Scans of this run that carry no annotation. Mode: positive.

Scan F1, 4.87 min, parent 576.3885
Mass | 110.0735 | 223.1539 | 251.1459 | 346.2380 | 364.2352 | 378.2061 | 435.2991 | 463.3215 | 548.3957 | 576.3921
RA | 59 | 134 | 118 | 69 | 71 | 58 | 62 | 96 | 262 | 1000

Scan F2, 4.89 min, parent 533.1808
Mass | 177.0592 | 206.1094 | 247.0722 | 259.0735 | 279.0989 | 289.0739 | 289.0829 | 307.0997 | 321.1134 | 339.1212
RA | 127 | 109 | 150 | 92 | 127 | 97 | 194 | 1000 | 273 | 597

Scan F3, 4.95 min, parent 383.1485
Mass | 137.0645 | 161.0572 | 199.0793 | 203.0830 | 231.0806 | 259.0739 | 273.1061 | 291.1028 | 323.1236 | 383.1452
RA | 462 | 315 | 411 | 418 | 469 | 708 | 291 | 1000 | 317 | 805

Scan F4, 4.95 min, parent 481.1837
Mass | 137.0541 | 312.0976 | 343.1112 | 463.2610 | 481.1842
RA | 43 | 392 | 23 | 159 | 1000

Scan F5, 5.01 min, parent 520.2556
Mass | 105.0693 | 131.0473 | 161.0556 | 163.0790 | 179.0686 | 193.0861 | 195.1255 | 266.1544 | 323.1295 | 457.2996
RA | 277 | 206 | 137 | 138 | 193 | 1000 | 201 | 235 | 194 | 308

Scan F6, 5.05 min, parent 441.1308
Mass | 261.0988 | 295.0794 | 295.2135 | 322.0956 | 323.1095 | 347.1096 | 348.1128 | 349.1234 | 351.1364 | 397.1428
RA | 78 | 104 | 140 | 81 | 103 | 129 | 152 | 203 | 135 | 1000

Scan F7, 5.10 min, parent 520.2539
Mass | 263.1043 | 281.0520 | 291.1028 | 323.1278 | 383.1458 | 425.1887 | 449.2791 | 485.3210 | 502.2962 | 503.3319
RA | 191 | 182 | 382 | 1000 | 265 | 137 | 112 | 129 | 107 | 107

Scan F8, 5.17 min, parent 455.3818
Mass | 95.0844 | 107.0880 | 175.1472 | 193.1562 | 209.0511 | 211.1667 | 228.1949 | 293.1155 | 353.1400 | 437.2241
RA | 145 | 57 | 175 | 107 | 104 | 96 | 1000 | 57 | 130 | 81

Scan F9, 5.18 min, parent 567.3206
Mass | 86.0980 | 395.1645 | 437.2738 | 438.2479 | 523.8036 | 545.8056 | 550.3201 | 558.7930 | 559.3077 | 567.3129
RA | 44 | 69 | 127 | 54 | 79 | 162 | 162 | 174 | 41 | 1000

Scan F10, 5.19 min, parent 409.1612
Mass | 105.0678 | 107.0504 | 133.0680 | 134.0681 | 147.0870 | 181.0756 | 182.0872 | 197.1331 | 261.0415 | 409.1621
RA | 227 | 114 | 574 | 768 | 201 | 372 | 447 | 310 | 268 | 1000

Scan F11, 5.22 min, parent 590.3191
Mass | 110.0704 | 178.1306 | 199.1823 | 223.1531 | 251.2063 | 364.2339 | 477.3096 | 477.3242 | 562.4218 | 590.3137
RA | 694 | 392 | 415 | 412 | 348 | 490 | 642 | 1000 | 436 | 446

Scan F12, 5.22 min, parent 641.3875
Mass | 86.1000 | 510.3000 | 623.3564 | 641.3936
RA | 77 | 47 | 52 | 1000

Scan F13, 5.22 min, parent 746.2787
Mass | 131.0482 | 147.0415 | 163.0772 | 177.0524 | 291.0997 | 323.1404 | 355.1246 | 485.1559 | 535.1918 | 746.2838
RA | 118 | 228 | 216 | 387 | 128 | 68 | 159 | 124 | 87 | 1000

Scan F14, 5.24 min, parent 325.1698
Mass | 71.9499 | 81.0723 | 97.9646 | 139.0456 | 181.0519 | 195.0682 | 289.1419 | 307.1543 | 325.1692
RA | 22 | 23 | 50 | 90 | 34 | 71 | 390 | 1000 | 551

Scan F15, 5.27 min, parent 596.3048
Mass | 85.0675 | 161.0600 | 163.0748 | 179.0725 | 307.1002 | 310.2039 | 317.1323 | 339.1108 | 357.1297 | 441.1854
RA | 188 | 367 | 217 | 159 | 238 | 419 | 666 | 250 | 450 | 1000

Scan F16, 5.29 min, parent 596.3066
Mass | 57.0720 | 137.0593 | 215.0724 | 307.0829 | 307.1067 | 317.1389 | 339.1232 | 339.1317 | 357.1218 | 441.1954
RA | 294 | 302 | 571 | 228 | 796 | 690 | 239 | 398 | 164 | 1000

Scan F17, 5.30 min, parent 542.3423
Mass | 101.0637 | 229.1280 | 262.1737 | 264.1956 | 313.1820 | 334.2387 | 336.2559 | 489.2689 | 507.2965 | 525.3082
RA | 212 | 437 | 324 | 1000 | 157 | 162 | 244 | 295 | 400 | 255

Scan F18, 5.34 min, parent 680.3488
Mass | 46.0671 | 139.1148 | 155.0698 | 167.0676 | 181.0899 | 294.2490 | 359.2240 | 367.1349 | 677.2670 | 680.3555
RA | 35 | 27 | 171 | 44 | 15 | 118 | 22 | 66 | 119 | 1000

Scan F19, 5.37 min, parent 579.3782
Mass | 69.0359 | 97.0631 | 199.1512 | 255.2126 | 273.2256 | 301.1424 | 389.0912 | 417.3415 | 544.3262 | 562.3702
RA | 55 | 49 | 47 | 79 | 1000 | 331 | 98 | 609 | 39 | 314

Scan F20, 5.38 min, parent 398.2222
Mass | 60.0830 | 79.0554 | 86.0961 | 208.1180 | 332.1917 | 334.1852 | 334.2027 | 334.2375
RA | 165 | 32 | 49 | 205 | 259 | 130 | 1000 | 65

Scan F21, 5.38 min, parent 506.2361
Mass | 116.9663 | 193.0508 | 195.0379 | 231.0592 | 266.1797 | 323.0936 | 355.1201 | 453.2598 | 471.2677 | 489.3142
RA | 162 | 134 | 359 | 244 | 140 | 1000 | 726 | 137 | 186 | 237

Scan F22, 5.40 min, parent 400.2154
Mass | 133.0872 | 171.1174 | 191.1193 | 209.1283 | 275.1775 | 292.2071 | 302.1852 | 376.2590 | 376.2737
RA | 137 | 156 | 110 | 86 | 526 | 271 | 758 | 1000 | 154

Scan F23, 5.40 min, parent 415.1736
Mass | 137.0618 | 161.0593 | 165.0680 | 189.0549 | 193.0627 | 253.0844 | 253.0977 | 281.0787 | 313.1165 | 316.2031
RA | 459 | 273 | 277 | 378 | 432 | 380 | 285 | 1000 | 296 | 319

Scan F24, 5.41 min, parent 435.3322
Mass | 60.0815 | 218.1257 | 219.1107 | 275.1700 | 292.2033 | 293.1788 | 302.1863 | 358.2467 | 376.2569 | 435.3343
RA | 31 | 29 | 23 | 34 | 39 | 25 | 126 | 30 | 1000 | 126

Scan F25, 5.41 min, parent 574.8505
Mass | 86.0983 | 105.0692 | 116.0735 | 189.0881 | 553.8268 | 557.3375
RA | 315 | 174 | 92 | 584 | 1000 | 602

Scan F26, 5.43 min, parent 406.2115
Mass | 93.0708 | 105.0702 | 106.0731 | 121.0646 | 122.0675 | 124.9903 | 166.0374 | 185.0128 | 226.0667 | 286.0936
RA | 164 | 1000 | 250 | 266 | 120 | 131 | 184 | 146 | 146 | 198

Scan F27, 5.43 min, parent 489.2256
Mass | 79.0554 | 80.0501 | 83.0498 | 105.0704 | 111.0439 | 119.0490 | 121.0657 | 249.1138 | 369.1703 | 489.2299
RA | 27 | 33 | 27 | 1000 | 36 | 155 | 31 | 119 | 24 | 82

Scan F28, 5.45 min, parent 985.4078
Mass | 105.0706 | 226.0700 | 286.0963 | 346.1261 | 406.1531 | 406.6550 | 497.1571 | 599.2396 | 599.7396 | 792.3187
RA | 21 | 51 | 207 | 378 | 1000 | 234 | 33 | 706 | 262 | 29

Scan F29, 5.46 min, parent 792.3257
Mass | 105.0707 | 106.0744 | 121.0654 | 267.1235 | 387.1808 | 388.1838 | 389.1863 | 404.2068 | 405.2100 | 406.2132
RA | 417 | 149 | 141 | 116 | 695 | 1000 | 681 | 170 | 249 | 182

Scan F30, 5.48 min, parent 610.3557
Mass | 73.0498 | 105.0708 | 121.0660 | 151.1002 | 207.1577 | 224.1816 | 267.0040 | 355.0675 | 387.1834 | 400.9821
RA | 415 | 867 | 534 | 335 | 437 | 681 | 471 | 1000 | 776 | 304

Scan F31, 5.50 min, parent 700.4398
Mass | 105.0691 | 121.0643 | 233.2295 | 243.2179 | 261.2234 | 278.2458 | 279.2288 | 296.2571 | 314.2645 | 387.1827
RA | 199 | 76 | 56 | 54 | 98 | 300 | 431 | 1000 | 79 | 80

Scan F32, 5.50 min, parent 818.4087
Mass | 105.0705 | 121.0657 | 267.1270 | 281.1002 | 387.1797 | 432.2397 | 531.2377
RA | 115 | 77 | 73 | 21 | 458 | 1000 | 29

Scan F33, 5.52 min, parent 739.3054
Mass | 69.0366 | 191.0696 | 352.2490 | 353.1344 | 353.2366 | 353.2751 | 369.0644 | 387.1737 | 409.1639 | 739.3104
RA | 11 | 18 | 75 | 58 | 166 | 33 | 8 | 9 | 392 | 1000

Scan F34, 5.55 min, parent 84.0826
Mass | 41.0429 | 42.0383 | 43.0580 | 53.0033 | 57.9376
RA | 240 | 1000 | 164 | 22 | 35

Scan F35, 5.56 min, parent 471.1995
Mass | 151.0725 | 163.0340 | 245.0595 | 337.1208 | 357.0962 | 369.1335 | 397.1149 | 397.1431 | 415.1254 | 425.1287
RA | 341 | 332 | 840 | 445 | 524 | 266 | 414 | 414 | 670 | 1000

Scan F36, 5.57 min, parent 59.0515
Mass | 41.0407 | 42.0120 | 42.0179 | 43.0206 | 44.0275 | 53.0031 | 59.0489
RA | 46 | 93 | 27 | 1000 | 24 | 46 | 55

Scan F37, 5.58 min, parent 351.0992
Mass | 91.0568 | 252.0425 | 265.0482 | 293.0592 | 295.0684
RA | 378 | 140 | 1000 | 302 | 454

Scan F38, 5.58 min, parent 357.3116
Mass | 46.0694 | 81.0738 | 93.0682 | 95.0875 | 105.0722 | 119.0870 | 277.2212 | 294.2410 | 295.2273 | 339.2213
RA | 141 | 112 | 240 | 121 | 85 | 90 | 1000 | 995 | 285 | 76

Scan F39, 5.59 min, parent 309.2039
Mass | 71.0841 | 107.0841 | 274.1891 | 309.2030
RA | 46 | 224 | 448 | 1000

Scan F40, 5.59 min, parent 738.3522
Mass | 69.0358 | 155.0716 | 205.1106 | 241.1039 | 273.1297 | 345.1392 | 377.1769 | 431.2021 | 635.2900 | 738.3554
RA | 369 | 527 | 156 | 220 | 216 | 121 | 169 | 452 | 686 | 1000

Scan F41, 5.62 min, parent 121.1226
Mass | 41.0415 | 43.0568 | 77.0422
RA | 774 | 1000 | 80

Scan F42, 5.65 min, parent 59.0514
Mass | 41.0421 | 42.0158 | 43.0211 | 44.0289 | 53.0047 | 59.0498
RA | 65 | 122 | 1000 | 101 | 39 | 94

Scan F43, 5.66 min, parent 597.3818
Mass | 86.1000 | 222.1119 | 245.1885 | 325.2097 | 353.2033 | 371.2223 | 381.1886 | 389.1359 | 484.2935 | 579.3770
RA | 718 | 288 | 227 | 87 | 1000 | 280 | 94 | 286 | 426 | 582

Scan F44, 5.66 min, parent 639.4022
Mass | 177.0528 | 195.1145 | 292.1981 | 292.2307 | 308.2003 | 520.3781 | 621.3879 | 621.4136 | 622.3911 | 639.4056
RA | 123 | 172 | 316 | 106 | 108 | 211 | 1000 | 846 | 231 | 78

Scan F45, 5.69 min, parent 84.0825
Mass | 41.0409 | 42.0369 | 43.0574 | 54.0114 | 57.9359 | 68.0525
RA | 237 | 1000 | 102 | 49 | 45 | 30

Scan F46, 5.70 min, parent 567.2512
Mass | 80.0513 | 95.0853 | 109.0663 | 296.2426
RA | 520 | 567 | 303 | 1000

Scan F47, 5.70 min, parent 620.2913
Mass | 69.0350 | 155.0704 | 241.1052 | 327.1404 | 334.2377 | 517.2233 | 560.2751 | 603.2511 | 603.2802 | 620.2953
RA | 333 | 1000 | 364 | 364 | 245 | 152 | 238 | 576 | 329 | 501

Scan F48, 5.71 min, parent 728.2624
Mass | 137.0588 | 161.0585 | 199.0727 | 248.0913 | 287.1615 | 291.0985 | 323.1270 | 334.2392 | 517.1859
RA | 221 | 265 | 126 | 94 | 34 | 815 | 1000 | 55 | 453

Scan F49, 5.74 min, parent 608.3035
Mass | 151.0400 | 274.2744 | 295.0935 | 305.1033 | 335.1313 | 341.1138 | 355.1215 | 373.1316 | 439.1764 | 457.1841
RA | 253 | 904 | 235 | 308 | 215 | 289 | 240 | 1000 | 246 | 377

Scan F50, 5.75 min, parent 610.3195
Mass | 137.0567 | 193.0843 | 274.2744 | 281.0529 | 307.0988 | 317.1410 | 339.1184 | 355.0729 | 357.1295 | 441.1861
RA | 135 | 107 | 1000 | 239 | 269 | 302 | 101 | 503 | 311 | 115

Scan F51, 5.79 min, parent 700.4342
Mass | 274.2749 | 290.1505 | 389.2121 | 403.2311 | 488.2837 | 587.3521 | 672.4294 | 672.4529 | 682.4174 | 700.4346
RA | 197 | 113 | 66 | 49 | 67 | 56 | 55 | 62 | 45 | 1000

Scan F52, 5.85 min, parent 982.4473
Mass | 155.0710 | 241.1069 | 327.1406 | 345.1486 | 431.1837 | 517.2158 | 535.2234 | 603.2505 | 689.2852 | 982.4361
RA | 133 | 77 | 78 | 61 | 107 | 103 | 76 | 56 | 81 | 1000

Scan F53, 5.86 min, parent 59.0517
Mass | 41.0415 | 42.0126 | 43.0204 | 44.0237 | 53.0062 | 59.0503
RA | 74 | 126 | 1000 | 22 | 40 | 72

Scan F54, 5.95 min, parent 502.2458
Mass | 137.0589 | 161.0602 | 199.0793 | 231.0818 | 259.0743 | 260.0894 | 291.0990 | 323.1267 | 351.1212 | 485.3429
RA | 439 | 404 | 208 | 207 | 200 | 144 | 1000 | 932 | 226 | 231

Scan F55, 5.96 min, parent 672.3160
Mass | 86.0980 | 95.0849 | 133.0642 | 163.0782 | 290.2744 | 328.2029 | 363.2690 | 654.3796 | 654.4211
RA | 38 | 39 | 47 | 103 | 1000 | 587 | 231 | 777 | 104

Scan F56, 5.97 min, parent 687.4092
Mass | 213.1670 | 277.1229 | 390.1884 | 458.2539 | 475.2763 | 522.3248 | 574.2994 | 659.3871 | 670.4087 | 687.4167
RA | 142 | 116 | 220 | 119 | 91 | 159 | 200 | 143 | 108 | 1000

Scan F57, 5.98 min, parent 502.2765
Mass | 88.0740 | 88.1094 | 119.0851 | 135.0740 | 231.0839 | 234.8880 | 291.0867 | 291.1020 | 323.1255 | 467.3255
RA | 519 | 356 | 1000 | 121 | 211 | 160 | 118 | 266 | 312 | 225

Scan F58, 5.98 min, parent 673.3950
Mass | 215.0985 | 317.1475 | 362.1809 | 395.1877 | 437.2004 | 475.2826 | 574.3610 | 655.3667 | 655.4282 | 673.3856
RA | 170 | 103 | 294 | 115 | 585 | 126 | 139 | 99 | 99 | 1000

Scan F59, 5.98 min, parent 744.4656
Mass | 119.0855 | 135.0800 | 242.2472 | 281.1364 | 290.2697 | 312.2541 | 330.2686 | 415.2143 | 432.2432 | 437.1910
RA | 338 | 92 | 60 | 74 | 372 | 48 | 32 | 1000 | 161 | 47

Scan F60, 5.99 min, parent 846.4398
Mass | 119.0862 | 135.0814 | 281.1394 | 295.1192 | 397.2029 | 415.2107 | 432.2378
RA | 232 | 86 | 107 | 29 | 27 | 1000 | 244

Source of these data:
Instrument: TripleTOF 5600
This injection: run type: pooled QC; method: positive mode, TripleTOF 5600
Study: Nitrogen deposition soil samples
